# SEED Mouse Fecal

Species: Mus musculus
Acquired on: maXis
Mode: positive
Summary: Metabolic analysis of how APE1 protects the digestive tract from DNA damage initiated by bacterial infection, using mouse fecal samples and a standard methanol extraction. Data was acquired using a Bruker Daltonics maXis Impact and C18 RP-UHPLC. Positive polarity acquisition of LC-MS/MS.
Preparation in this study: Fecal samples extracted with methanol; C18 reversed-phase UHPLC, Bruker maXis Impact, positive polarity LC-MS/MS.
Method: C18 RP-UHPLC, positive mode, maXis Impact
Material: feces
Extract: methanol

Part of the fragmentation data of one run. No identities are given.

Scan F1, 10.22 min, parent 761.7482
725.2180(5.1); 725.4732(6.0); 744.7158(4.1); 750.4846(4.1); 750.7409(3.5); 750.9718(3.7); 751.0869(3.2); 751.2133(3.0); 751.3373(3.3); 752.8962(4.2); 758.2299(3.2); 758.4747(3.4); 758.5868(3.8); 758.7537(5.4); 758.8911(3.2); 759.0444(8.0); 759.1819(3.2); 759.3470(4.3); 759.4771(4.0); 759.6392(3.3); 760.1511(3.0); 761.7454(100.0)

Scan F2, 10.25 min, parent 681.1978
123.0402(1.9); 137.0560(0.9); 181.0809(0.8); 197.0743(1.2); 209.0718(0.8); 226.9509(1.0); 235.1255(0.9); 644.6735(1.4); 664.1717(2.4); 664.4238(1.5); 664.6740(1.4); 677.4418(2.2); 677.7782(12.2); 677.9501(1.7); 678.1126(9.9); 678.2349(1.0); 678.4441(5.2); 678.6332(1.0); 678.7773(2.4); 678.8306(0.8); 679.4401(2.0); 681.1968(100.0)

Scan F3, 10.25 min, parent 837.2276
226.9468(0.9); 817.0173(0.6); 820.5298(0.5); 833.5400(1.6); 833.8763(1.8); 834.0919(0.7); 834.2155(2.4); 834.3871(0.6); 834.5356(1.0); 834.8787(0.5); 835.0171(0.6); 835.1702(0.6); 835.3929(0.6); 835.5298(0.6); 837.2283(100.0)

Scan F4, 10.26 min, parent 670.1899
123.0391(6.1); 137.0539(6.1); 181.0819(4.6); 195.0938(5.8); 209.0746(4.0); 226.9482(5.6); 237.1022(3.4); 251.1191(3.1); 255.1167(4.0); 329.1473(3.3); 652.9137(5.4); 653.1659(7.6); 653.4156(6.2); 653.6644(3.2); 655.4268(4.3); 655.6796(6.7); 655.9346(4.6); 666.6855(10.7); 666.9335(8.9); 667.1854(8.3); 667.4354(4.0); 670.1915(100.0)

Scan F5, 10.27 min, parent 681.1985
123.0397(1.8); 181.0813(1.3); 195.0958(1.0); 197.0737(1.4); 209.0738(1.1); 237.1043(1.2); 644.6780(1.7); 663.9197(1.0); 664.1697(1.6); 669.9414(1.5); 677.4466(4.1); 677.7021(1.1); 677.7770(13.3); 678.1149(11.6); 678.1935(1.7); 678.4462(7.9); 678.6346(1.5); 678.7806(1.7); 678.8352(1.1); 679.1068(0.9); 679.4521(2.6); 681.1974(100.0)

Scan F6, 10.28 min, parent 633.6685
123.0386(4.9); 137.0549(1.6); 158.9595(3.7); 181.0807(2.9); 195.0950(2.0); 209.0754(1.4); 226.9478(4.4); 251.1216(1.4); 253.1348(1.3); 255.1141(2.6); 295.1411(1.4); 329.1526(2.7); 571.5084(1.5); 630.0830(3.8); 630.4183(1.4); 630.9004(8.3); 631.1548(9.8); 631.4051(7.1); 631.5140(2.6); 631.6548(4.1); 631.9044(2.5); 633.6666(100.0)

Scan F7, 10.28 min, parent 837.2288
226.9461(0.9); 806.9341(0.6); 820.2800(0.6); 820.5328(0.5); 833.5394(2.1); 833.8760(5.0); 834.0885(0.7); 834.2111(4.0); 834.3836(0.9); 834.5396(2.2); 834.8781(1.2); 835.0243(0.6); 835.2012(0.6); 835.2669(0.5); 835.5255(0.6); 837.2283(100.0)

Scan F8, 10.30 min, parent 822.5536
802.8704(1.4); 803.2063(1.8); 803.5424(1.3); 803.8715(0.8); 818.8688(1.3); 819.2017(2.6); 819.5312(2.2); 819.8652(1.3); 820.0306(1.4); 820.2097(0.5); 820.2834(2.1); 820.5348(2.1); 820.7811(1.6); 821.0336(1.0); 822.5538(100.0)

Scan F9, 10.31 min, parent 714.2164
123.0389(4.5); 197.0749(3.8); 223.0910(3.0); 267.1162(2.4); 680.9443(8.4); 681.1964(11.9); 681.4493(9.1); 681.6987(5.0); 700.9463(2.5); 702.9580(9.6); 703.2094(5.2); 703.4584(2.7); 711.0227(2.4); 711.4541(18.6); 711.7013(18.0); 711.8004(7.7); 711.9543(16.8); 712.1254(3.8); 712.2037(11.0); 712.4515(6.6); 712.5528(3.7); 714.2175(100.0)

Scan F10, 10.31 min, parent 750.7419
123.0387(3.2); 713.9615(3.1); 714.2207(5.0); 714.4666(5.1); 714.7205(2.7); 726.1428(3.9); 726.4729(2.1); 726.8106(2.6); 727.1521(2.0); 736.2307(2.5); 738.3337(2.3); 739.4794(5.0); 739.7263(3.7); 739.9595(2.6); 740.0244(2.1); 740.3237(2.9); 745.3333(2.3); 745.4563(2.4); 747.4838(4.6); 747.7419(3.0); 748.4807(2.8); 750.7404(100.0)

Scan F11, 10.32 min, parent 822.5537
802.8706(0.5); 803.2079(1.1); 803.5427(0.7); 818.8652(2.0); 819.2020(3.3); 819.5354(3.2); 819.6477(0.7); 819.8693(1.3); 820.0294(1.3); 820.2031(0.8); 820.2828(1.6); 820.5350(2.4); 820.7834(1.4); 821.0355(0.7); 822.5541(100.0)

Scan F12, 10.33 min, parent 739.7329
702.9654(6.2); 703.2104(8.7); 703.4613(6.0); 703.7094(4.4); 703.9612(2.8); 722.7083(2.7); 724.9718(4.0); 725.2196(4.6); 725.4719(6.0); 725.7301(3.3); 728.4814(2.3); 728.7209(2.5); 735.9786(2.4); 736.2307(4.7); 736.4813(7.1); 736.7306(4.5); 736.8248(2.3); 737.1558(2.5); 737.4927(5.3); 738.0276(3.2); 738.1818(4.6); 739.7338(100.0)

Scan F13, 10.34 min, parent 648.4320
123.0388(3.4); 137.0547(3.2); 179.0653(1.8); 197.0742(2.2); 221.1098(1.7); 255.1138(2.8); 293.1320(1.8); 329.1524(2.5); 345.1443(1.8); 585.5147(1.9); 633.4184(5.4); 633.6702(7.8); 633.9186(5.2); 634.1686(3.2); 644.6726(5.6); 644.9237(24.6); 645.1753(16.7); 645.4304(13.0); 645.5385(3.1); 645.6781(4.4); 645.9321(2.0); 648.4299(100.0)

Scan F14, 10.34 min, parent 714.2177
123.0394(5.1); 237.1062(3.4); 329.1491(3.6); 670.1873(3.5); 680.9489(12.5); 681.1956(16.2); 681.4492(12.7); 681.6971(9.6); 681.9457(3.1); 700.4476(5.6); 700.7004(3.5); 702.9575(8.9); 703.2111(6.0); 711.3290(3.4); 711.4627(28.2); 711.7030(18.8); 711.8019(21.1); 711.9530(18.7); 712.1345(13.8); 712.2046(9.8); 712.4600(12.6); 714.2170(100.0)

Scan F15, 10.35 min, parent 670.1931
123.0393(2.7); 137.0550(1.8); 181.0807(1.7); 195.0968(1.7); 197.0750(2.0); 226.9475(2.7); 237.1050(2.0); 253.1014(1.6); 329.1543(2.1); 369.1829(1.5); 633.6679(2.0); 647.4269(1.6); 648.0957(10.5); 648.4309(11.0); 648.7633(7.6); 649.0972(3.0); 655.6874(1.6); 666.9395(1.9); 667.4305(3.6); 667.7752(1.8); 667.9333(2.2); 670.1924(100.0)

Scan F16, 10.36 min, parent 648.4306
123.0392(1.4); 137.0551(2.0); 179.0664(1.1); 181.0784(1.4); 197.0746(1.5); 237.1056(1.7); 255.1152(1.3); 329.1512(1.8); 341.1573(1.2); 585.5135(1.0); 631.1446(1.1); 633.4177(3.9); 633.6700(4.6); 633.9182(3.6); 634.1691(1.9); 644.6731(5.6); 644.9243(17.7); 645.1778(10.9); 645.4257(6.3); 645.4894(1.4); 645.6790(2.6); 648.4302(100.0)

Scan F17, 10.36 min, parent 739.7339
123.0405(2.2); 200.9478(2.3); 692.2057(2.2); 702.9628(5.2); 703.2106(9.4); 703.4637(5.6); 703.7153(4.9); 724.9710(2.7); 725.2233(3.3); 725.4678(3.6); 725.7255(2.0); 728.4787(2.8); 728.7305(2.1); 732.8267(2.1); 736.2311(3.2); 736.4859(4.4); 736.7276(2.6); 737.4865(6.4); 737.8024(2.1); 737.9562(2.0); 738.1771(3.5); 739.7332(100.0)

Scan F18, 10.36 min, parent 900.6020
123.0403(0.8); 211.0921(0.9); 226.9466(1.1); 822.2179(2.6); 822.5535(3.0); 822.8887(2.1); 836.8975(1.0); 837.2335(1.1); 837.5671(1.0); 851.5693(1.7); 851.9007(3.7); 852.2374(1.4); 852.5748(1.6); 876.1292(0.9); 896.5898(1.0); 896.9103(2.1); 897.2525(2.5); 897.5866(3.0); 898.2499(0.9); 898.5718(1.6); 898.7248(0.9); 900.6026(100.0)

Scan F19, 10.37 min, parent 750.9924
181.0798(2.4); 226.9478(2.8); 714.4714(3.6); 726.1449(7.3); 726.4809(8.0); 726.8095(5.3); 727.1422(3.6); 738.1705(2.3); 739.4822(10.3); 739.7324(9.0); 739.8907(2.6); 739.9632(3.9); 740.0131(3.4); 740.0779(3.9); 740.2251(3.3); 745.3422(2.4); 747.3462(2.4); 747.4802(2.7); 748.4662(3.9); 749.3137(2.8); 749.4692(4.1); 750.9926(100.0)

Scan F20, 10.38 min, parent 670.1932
117.0897(1.2); 123.0405(2.7); 181.0807(1.7); 195.0966(1.5); 209.0747(1.3); 223.0908(1.2); 226.9479(1.8); 237.1044(1.8); 295.1475(1.1); 309.1313(1.2); 329.1517(1.9); 648.0983(10.9); 648.4321(13.5); 648.7652(8.2); 649.1034(4.1); 666.6827(1.4); 667.4380(2.1); 667.6769(4.5); 667.7816(1.2); 667.9274(3.2); 668.1855(2.2); 670.1926(100.0)

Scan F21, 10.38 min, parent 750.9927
123.0398(2.6); 714.2150(3.3); 714.4698(2.3); 726.1428(6.0); 726.4766(6.0); 726.8133(4.6); 739.4876(6.3); 739.7331(11.5); 739.8402(2.5); 739.9015(2.4); 739.9880(4.5); 740.0806(2.8); 740.3297(3.3); 740.4591(2.8); 745.4633(3.8); 745.5887(3.6); 747.4693(2.4); 747.7551(2.3); 748.2346(2.7); 748.4822(2.8); 749.4742(4.2); 750.9930(100.0)

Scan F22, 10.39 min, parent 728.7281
123.0394(3.7); 685.4202(3.3); 691.9545(8.7); 692.2054(12.5); 692.4554(8.5); 692.7035(3.7); 713.9644(6.0); 714.2181(10.5); 714.4684(11.0); 714.7252(5.0); 724.9691(3.5); 725.2244(13.3); 725.4689(14.2); 725.5914(5.5); 725.7285(9.3); 725.9766(3.4); 726.1456(50.6); 726.4796(51.4); 726.8129(45.2); 727.0690(4.4); 727.1481(20.5); 728.7281(100.0)

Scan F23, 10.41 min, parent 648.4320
123.0396(1.5); 137.0547(1.2); 181.0807(1.2); 183.0596(0.7); 195.0969(0.8); 197.0768(0.9); 209.0737(0.8); 237.1043(0.9); 255.1162(0.8); 329.1530(1.7); 341.1497(0.7); 633.4148(1.3); 633.6665(1.8); 633.9221(2.1); 634.1716(1.1); 644.6758(1.2); 644.9283(7.6); 645.1755(3.4); 645.4266(3.1); 645.5239(0.9); 645.6697(1.0); 648.4328(100.0)

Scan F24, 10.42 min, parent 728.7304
123.0393(3.3); 329.1527(2.5); 691.9561(6.2); 692.2093(8.3); 692.4596(7.2); 692.7070(3.9); 713.9747(3.1); 714.2206(7.2); 714.4694(5.7); 714.7236(2.5); 724.9716(3.5); 725.2253(5.9); 725.4728(8.1); 725.6009(4.1); 725.7314(6.1); 725.9700(2.9); 726.1448(25.5); 726.4800(31.2); 726.8137(17.1); 727.1494(9.1); 727.2055(2.9); 728.7299(100.0)

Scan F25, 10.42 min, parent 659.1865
123.0394(6.3); 137.0555(4.4); 195.0961(3.5); 197.0749(5.4); 209.0743(4.2); 251.1224(3.2); 329.1513(3.6); 644.6724(5.4); 644.9382(4.0); 655.5460(3.4); 655.6825(4.1); 655.9343(5.9); 656.1886(3.8); 656.4200(7.3); 656.6697(13.2); 656.9230(11.7); 657.1751(5.9); 657.3193(3.4); 657.3658(4.8); 657.4144(5.1); 657.5434(6.1); 659.1871(100.0)

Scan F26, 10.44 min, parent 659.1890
123.0410(4.6); 137.0557(5.2); 181.0798(5.8); 195.0958(4.5); 211.0881(2.5); 237.1036(3.5); 251.1181(2.6); 255.1178(4.8); 329.1536(3.8); 385.1798(2.5); 655.6827(2.7); 655.9269(3.6); 656.1810(3.4); 656.4238(11.8); 656.6719(16.2); 656.9216(15.6); 657.1727(9.9); 657.3451(4.7); 657.4327(7.0); 657.5107(5.1); 657.5701(5.9); 659.1869(100.0)

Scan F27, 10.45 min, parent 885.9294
226.9496(0.8); 822.2215(1.8); 822.5532(1.5); 822.8896(1.6); 823.2256(0.7); 836.8921(3.6); 837.2324(5.8); 837.5652(5.0); 837.9001(2.3); 838.5684(0.9); 882.2451(2.5); 882.5750(5.8); 882.8007(0.8); 882.9108(6.4); 883.2398(3.0); 883.5796(1.9); 883.7071(0.8); 883.8928(1.0); 883.9753(0.8); 884.2366(1.2); 884.3965(1.0); 885.9296(100.0)

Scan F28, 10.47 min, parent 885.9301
137.0542(0.8); 226.9487(1.0); 822.2196(1.4); 822.5596(1.4); 822.8917(1.1); 823.2269(1.1); 836.8963(3.3); 837.2326(5.5); 837.5671(5.3); 837.9027(2.1); 838.2369(0.9); 842.5609(0.8); 863.5406(1.3); 867.5618(0.9); 882.2466(2.8); 882.5738(4.2); 882.9102(4.8); 883.2459(3.2); 883.5847(1.8); 884.0639(1.0); 884.4059(1.2); 885.9307(100.0)

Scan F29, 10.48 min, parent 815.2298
380.2414(44.6); 389.2441(34.6); 409.2625(79.9); 409.7650(32.0); 438.2827(96.4); 438.7839(39.6); 447.2865(48.7); 467.3023(95.3); 467.8052(38.8); 496.3232(100.0); 496.8253(40.3); 525.3434(89.1); 525.8461(36.8); 554.3627(59.9); 554.8685(31.2); 583.3847(60.7); 583.8895(32.9); 612.4055(45.4); 641.4289(31.3); 789.8588(31.0); 798.2752(53.9); 798.5227(52.9)

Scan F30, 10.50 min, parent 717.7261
123.0404(3.4); 223.0922(2.5); 680.9536(6.6); 681.2065(8.8); 681.4567(7.3); 681.7067(3.2); 696.8029(3.1); 697.1354(3.3); 697.4659(2.7); 702.9642(5.0); 703.2177(8.5); 703.4703(5.9); 703.7151(3.9); 714.2280(11.4); 714.4756(7.6); 714.7242(6.1); 714.9689(6.4); 715.2173(8.0); 715.4626(7.7); 715.5692(3.4); 715.9578(2.5); 717.7288(100.0)

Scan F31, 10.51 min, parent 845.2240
822.2283(75.2); 822.5618(100.0); 822.8961(77.6); 823.2317(39.2); 823.5638(18.6); 823.8990(6.4); 841.5759(3.8); 841.9095(6.5); 842.2468(5.3); 842.5523(5.1); 842.8054(3.4)

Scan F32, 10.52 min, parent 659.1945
123.0409(3.0); 137.0566(1.9); 158.9637(1.9); 181.0818(2.5); 193.0822(2.2); 209.0757(2.0); 226.9507(1.9); 237.1084(2.2); 329.1533(1.7); 438.2913(1.6); 525.3458(2.1); 645.4173(1.6); 655.9397(1.8); 656.4285(5.2); 656.5642(2.7); 656.6786(11.5); 656.9302(8.3); 657.1812(6.1); 657.3624(1.6); 657.4342(6.2); 657.5768(3.0); 659.1938(100.0)

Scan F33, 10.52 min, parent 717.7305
123.0392(3.8); 181.0824(2.1); 680.9576(4.0); 681.2064(6.6); 681.4572(5.9); 681.7064(2.9); 702.9724(4.0); 703.2194(4.5); 703.4761(4.0); 706.4708(2.3); 713.9839(2.6); 714.2264(5.3); 714.4717(5.0); 714.6079(2.2); 714.7316(4.6); 714.9703(4.4); 715.2153(8.1); 715.4644(8.3); 715.5837(2.9); 715.7119(2.8); 715.9641(2.3); 717.7287(100.0)

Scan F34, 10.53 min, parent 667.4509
123.0403(2.8); 181.0849(1.6); 195.0960(1.7); 197.0756(1.4); 223.0904(1.5); 226.9503(1.7); 255.1211(1.7); 293.1352(1.4); 329.1546(2.2); 380.2417(2.2); 417.7590(1.2); 554.3706(1.3); 562.3651(1.4); 665.3347(1.4); 665.4363(1.4); 667.4500(100.0)

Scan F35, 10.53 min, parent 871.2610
226.9509(2.2); 822.2305(10.2); 822.5638(17.2); 822.8976(15.7); 823.2300(8.7); 823.5636(3.3); 823.8976(1.1); 848.8201(0.9); 851.9100(1.3); 852.2474(1.2); 853.2279(0.9); 853.5771(1.6); 867.5746(2.8); 867.9095(4.8); 868.2459(4.5); 868.5789(3.6); 868.9197(1.4); 869.2360(1.0); 869.3898(1.1); 869.5534(1.5); 869.6946(1.0); 871.2612(100.0)

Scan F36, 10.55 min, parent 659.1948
123.0408(2.3); 137.0564(2.1); 181.0820(1.4); 195.0974(1.5); 197.0797(1.4); 255.1185(2.0); 380.2401(1.3); 409.2607(1.3); 438.2838(1.4); 447.2905(1.4); 467.3041(1.3); 496.3277(1.8); 656.4274(2.1); 656.5634(2.5); 656.6830(5.1); 656.9296(4.9); 657.1826(2.3); 657.3602(1.2); 657.4337(6.2); 657.5090(1.9); 657.5684(3.2); 659.1938(100.0)

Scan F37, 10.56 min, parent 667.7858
123.0396(1.3); 137.0569(0.9); 158.9631(0.8); 181.0838(1.2); 193.0819(0.9); 197.0765(1.2); 209.0738(1.0); 226.9504(1.8); 329.1541(1.0); 389.2452(0.9); 446.2771(1.0); 525.3438(0.8); 648.1833(0.8); 648.4374(0.7); 665.5322(0.8); 666.1859(0.7); 667.7862(100.0)

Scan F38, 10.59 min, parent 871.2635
123.0419(1.1); 226.9512(1.3); 822.2306(7.3); 822.5642(13.8); 822.9001(11.1); 823.2358(5.5); 823.5674(2.0); 824.2234(0.8); 844.6760(0.8); 853.2394(0.7); 867.5809(1.7); 867.8104(0.7); 867.9095(2.3); 868.0654(1.0); 868.2437(1.6); 868.5738(2.2); 869.0621(1.1); 869.2269(0.8); 869.3904(1.3); 869.5594(1.2); 869.7116(1.1); 871.2641(100.0)

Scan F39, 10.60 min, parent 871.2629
123.0413(0.9); 226.9528(0.9); 822.2317(7.7); 822.5668(12.7); 822.8990(8.9); 823.2331(4.8); 823.5627(2.6); 823.8942(1.0); 824.2194(1.0); 844.6768(0.8); 850.8344(0.8); 863.3969(0.7); 867.5820(1.6); 867.8191(1.0); 867.9127(1.5); 868.2693(0.9); 868.3212(0.8); 868.5881(1.1); 868.9169(0.7); 869.3991(1.2); 869.5558(1.3); 871.2642(100.0)

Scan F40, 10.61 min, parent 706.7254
197.0798(2.5); 669.9527(3.8); 670.2019(8.7); 670.4512(6.1); 670.7054(4.0); 691.9641(3.3); 692.2107(5.7); 692.4630(4.5); 692.7161(4.1); 692.9603(2.8); 693.2068(3.4); 703.2191(7.7); 703.4744(7.3); 703.7247(3.8); 703.9564(8.1); 704.2117(12.6); 704.3491(2.0); 704.4628(11.1); 704.7140(6.2); 704.9623(2.9); 705.1967(3.9); 706.7248(100.0)

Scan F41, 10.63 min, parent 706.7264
123.0415(3.0); 137.0557(2.3); 200.9530(3.1); 403.1934(2.3); 669.9513(3.2); 670.1987(6.1); 670.4531(3.0); 670.7034(2.7); 670.9595(3.0); 691.9614(2.2); 692.2178(6.0); 692.4673(4.4); 692.9645(2.9); 703.2188(5.1); 703.4697(4.9); 703.7208(4.1); 703.9654(5.9); 704.2141(9.3); 704.4655(8.8); 704.7152(4.6); 705.2039(3.0); 706.7258(100.0)

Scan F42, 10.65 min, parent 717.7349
123.0420(1.6); 137.0570(1.1); 197.0805(1.3); 211.0929(1.1); 221.1147(0.9); 255.1207(0.9); 680.9604(1.1); 681.2124(2.3); 681.4651(1.3); 706.4724(2.2); 706.7282(1.6); 714.2296(0.9); 714.4763(1.3); 714.9716(1.2); 715.2160(1.5); 715.3528(1.2); 715.4722(3.3); 715.6100(1.4); 715.6631(1.2); 715.8008(1.7); 716.1532(15.7); 717.7337(100.0)

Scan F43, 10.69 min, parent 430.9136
90.9770(91.8); 91.9811(7.7); 123.0421(38.1); 137.0567(10.5); 158.9637(100.0); 165.0484(7.6); 181.0818(18.4); 183.0670(7.4); 197.0783(26.3); 207.0976(8.2); 209.0784(24.8); 211.0936(16.3); 223.0944(17.8); 226.9503(36.7); 255.1190(14.5); 295.1141(8.6); 319.1530(9.3); 361.2373(8.2); 375.2483(14.7); 429.2058(13.5); 429.2504(7.5); 429.3058(14.3)

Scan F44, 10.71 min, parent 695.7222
123.0425(6.3); 137.0575(3.3); 181.0854(3.4); 226.9520(5.7); 237.1096(4.6); 271.1166(3.3); 658.9452(3.2); 659.1974(4.5); 659.4518(5.0); 680.9625(5.3); 681.2086(10.3); 681.4639(10.8); 681.7110(3.4); 681.9545(3.2); 682.2065(3.6); 692.2150(8.9); 692.4668(12.7); 692.7192(5.5); 692.9606(4.8); 693.2091(8.5); 693.4650(8.2); 695.7208(100.0)

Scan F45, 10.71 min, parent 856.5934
197.0799(0.8); 226.9517(0.8); 820.2843(0.8); 825.6608(0.7); 831.5379(1.0); 836.2455(1.0); 836.9068(1.7); 837.2433(1.9); 837.5771(2.0); 838.2441(1.2); 838.5408(0.8); 844.4019(0.8); 844.5367(1.1); 844.6967(0.9); 853.2378(0.9); 853.5728(1.2); 853.7924(1.0); 854.3929(0.9); 854.5652(1.2); 854.7221(1.2); 854.9094(1.1); 856.5925(100.0)

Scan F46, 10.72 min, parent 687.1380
123.0413(4.5); 137.0576(2.5); 181.0850(2.7); 197.0771(2.6); 329.1569(3.8); 667.4544(2.5); 667.7869(2.8); 669.9527(10.7); 670.2021(14.4); 670.4526(12.5); 670.7025(4.6); 670.9501(3.2); 671.2009(4.5); 671.4457(2.6); 684.4619(12.0); 684.7149(16.8); 684.9654(16.9); 685.2180(8.2); 685.3687(2.5); 685.4442(8.5); 685.5943(2.7); 687.1365(100.0)

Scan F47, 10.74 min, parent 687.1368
123.0420(2.3); 137.0574(2.0); 181.0834(1.3); 195.1010(1.4); 197.0770(1.2); 295.1510(1.2); 329.1585(2.0); 669.9517(4.0); 670.2039(8.6); 670.4554(6.0); 670.7062(2.5); 670.9479(2.3); 671.1990(1.7); 671.4501(1.2); 684.4637(9.0); 684.5558(1.4); 684.7130(13.7); 684.9659(12.7); 685.2120(6.3); 685.4572(5.3); 685.5735(2.3); 687.1364(100.0)

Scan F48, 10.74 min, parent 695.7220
123.0416(2.3); 137.0565(2.2); 181.0856(1.8); 197.0807(2.7); 209.0804(2.0); 211.0922(1.7); 226.9498(1.8); 658.9443(3.0); 659.1974(3.9); 659.4460(3.6); 680.9586(2.9); 681.2069(3.6); 681.4565(4.1); 692.2176(4.9); 692.4615(3.6); 692.7123(1.8); 692.8132(1.7); 692.9559(2.9); 693.2110(3.9); 693.4585(4.5); 694.1672(2.0); 695.7204(100.0)

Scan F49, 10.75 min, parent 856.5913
181.0838(0.9); 226.9514(0.8); 823.5273(0.7); 836.9079(1.4); 837.2487(1.1); 837.5820(0.6); 838.1130(0.8); 838.2430(0.7); 838.9124(0.7); 842.5657(0.7); 844.2680(0.8); 844.4140(0.9); 844.5473(0.9); 844.6910(0.7); 852.8291(1.1); 852.9820(0.8); 853.2646(0.8); 853.5919(1.5); 854.5682(1.7); 854.7253(1.3); 855.0532(0.9); 856.5912(100.0)

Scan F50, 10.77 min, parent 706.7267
123.0413(1.4); 137.0571(1.0); 181.0814(1.0); 195.1008(1.0); 197.0781(1.3); 226.9499(1.3); 255.1184(1.1); 329.1561(1.6); 385.1812(0.9); 670.2000(1.7); 670.4648(1.0); 686.8003(15.9); 687.1343(16.3); 687.4700(9.4); 687.8041(2.6); 695.4687(1.7); 695.7230(1.7); 695.9786(1.1); 703.4641(1.1); 704.2209(1.0); 704.4619(1.3); 706.7260(100.0)

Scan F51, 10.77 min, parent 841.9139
226.9508(2.4); 822.2342(11.5); 822.5677(12.4); 822.9024(7.5); 823.2360(2.9); 823.5717(2.0); 829.8172(0.9); 830.0295(0.9); 831.4078(0.8); 831.8043(1.0); 831.9620(1.0); 832.2520(0.9); 837.9175(1.1); 838.1033(0.9); 838.2468(2.4); 838.5408(1.7); 838.6835(1.4); 838.8007(0.9); 839.5587(0.9); 839.7115(1.0); 839.8699(0.8); 841.9148(100.0)

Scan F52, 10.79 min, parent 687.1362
123.0405(1.0); 179.0679(0.5); 195.1001(0.6); 197.0783(0.8); 209.0766(0.7); 226.9500(0.6); 237.1075(0.6); 329.1575(1.0); 669.9537(1.3); 670.2047(2.4); 670.4541(2.0); 670.7028(1.1); 670.9583(1.0); 684.4625(8.2); 684.6521(0.7); 684.7130(13.9); 684.9636(13.2); 685.2142(6.8); 685.3538(0.9); 685.4589(4.5); 685.5734(1.2); 687.1352(100.0)

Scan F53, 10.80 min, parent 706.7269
123.0413(2.1); 181.0827(1.3); 197.0788(1.5); 226.9507(1.3); 255.1245(0.8); 329.1560(1.2); 670.1981(0.8); 670.4510(0.7); 686.8002(16.6); 687.1330(17.9); 687.4692(8.4); 687.8015(4.6); 688.1351(2.5); 688.4637(0.8); 695.4678(1.9); 695.7172(1.3); 695.9680(0.9); 703.4715(0.7); 703.6235(0.8); 704.4583(1.2); 706.7262(100.0)

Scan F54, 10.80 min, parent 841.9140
226.9504(2.0); 809.5296(0.7); 811.0867(0.8); 822.2330(6.1); 822.5665(7.0); 822.8974(5.5); 823.2349(2.1); 823.5568(1.0); 831.4010(0.7); 831.6647(0.8); 838.1083(0.9); 838.2516(1.8); 838.3887(1.1); 838.5448(1.5); 838.7803(1.0); 838.9163(0.7); 839.4204(0.8); 839.5621(0.7); 840.0370(0.7); 840.2143(0.8); 840.3864(0.9); 841.9140(100.0)

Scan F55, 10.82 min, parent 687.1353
123.0400(0.8); 137.0575(1.0); 181.0826(0.7); 193.0844(0.8); 195.0980(0.9); 197.0768(0.8); 209.0772(0.6); 251.1238(0.6); 255.1174(0.8); 329.1541(0.8); 669.9498(0.9); 670.2006(1.6); 670.4498(1.3); 670.7002(1.3); 684.4603(11.1); 684.7125(17.0); 684.9633(14.0); 685.2136(8.1); 685.3672(0.7); 685.4576(4.8); 685.5674(1.2); 687.1350(100.0)

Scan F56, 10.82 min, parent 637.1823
90.9769(2.2); 123.0406(6.2); 137.0548(2.4); 138.0639(2.3); 158.9624(6.4); 179.0666(2.5); 181.0836(3.2); 193.0819(2.6); 195.0992(3.7); 197.0768(4.9); 209.0773(3.3); 211.0926(2.6); 226.9506(12.1); 253.1040(2.1); 267.1176(3.5); 277.1408(2.1); 295.1494(2.4); 329.1569(4.0); 337.1967(2.2); 367.1674(2.2); 635.4198(2.2); 637.1812(100.0)

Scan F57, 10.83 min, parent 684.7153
123.0409(7.8); 137.0567(5.7); 197.0768(5.0); 226.9515(3.2); 237.1089(5.8); 255.1198(5.2); 295.1512(4.4); 369.1821(3.1); 627.5656(5.4); 648.1979(3.5); 648.4385(4.4); 669.9506(5.7); 670.2026(6.9); 670.4473(7.1); 670.7023(3.3); 681.2053(12.0); 681.4556(12.5); 681.6585(3.2); 681.7049(7.5); 681.9547(4.3); 682.4512(3.3); 684.7130(100.0)

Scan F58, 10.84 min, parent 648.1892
121.0608(1.1); 123.0400(4.9); 137.0576(2.7); 153.0545(1.1); 179.0684(1.4); 179.1050(1.2); 181.0826(2.8); 193.0829(1.7); 197.0773(2.7); 209.0784(1.6); 235.1340(1.3); 237.1106(1.6); 251.1230(1.2); 255.1186(3.0); 295.1522(1.2); 327.1750(1.2); 329.1529(3.5); 343.1722(1.5); 645.3508(1.2); 645.5052(1.5); 645.5540(1.6); 648.1877(100.0)

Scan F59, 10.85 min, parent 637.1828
123.0410(4.1); 137.0559(3.5); 158.9627(5.3); 165.0506(1.7); 179.0660(2.8); 181.0831(4.0); 193.0833(2.5); 195.1003(1.8); 197.0778(3.5); 209.0772(2.7); 223.0935(2.7); 226.9488(11.8); 255.1192(4.5); 283.2631(1.6); 295.1491(2.8); 329.1546(3.0); 335.2209(1.9); 438.2866(2.1); 634.4189(3.5); 635.3319(1.9); 635.4212(1.9); 637.1805(100.0)

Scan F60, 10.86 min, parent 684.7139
123.0399(5.6); 137.0564(4.3); 179.0665(3.1); 181.0823(3.9); 195.0977(2.8); 197.0773(2.7); 209.0774(2.8); 221.1128(2.4); 223.0914(3.8); 226.9510(2.5); 237.1064(2.5); 329.1553(3.1); 381.1851(2.8); 648.1878(3.2); 670.2000(4.3); 670.4550(6.2); 681.2070(6.7); 681.4575(7.1); 681.5752(3.2); 681.7098(4.4); 681.9510(2.8); 684.7116(100.0)
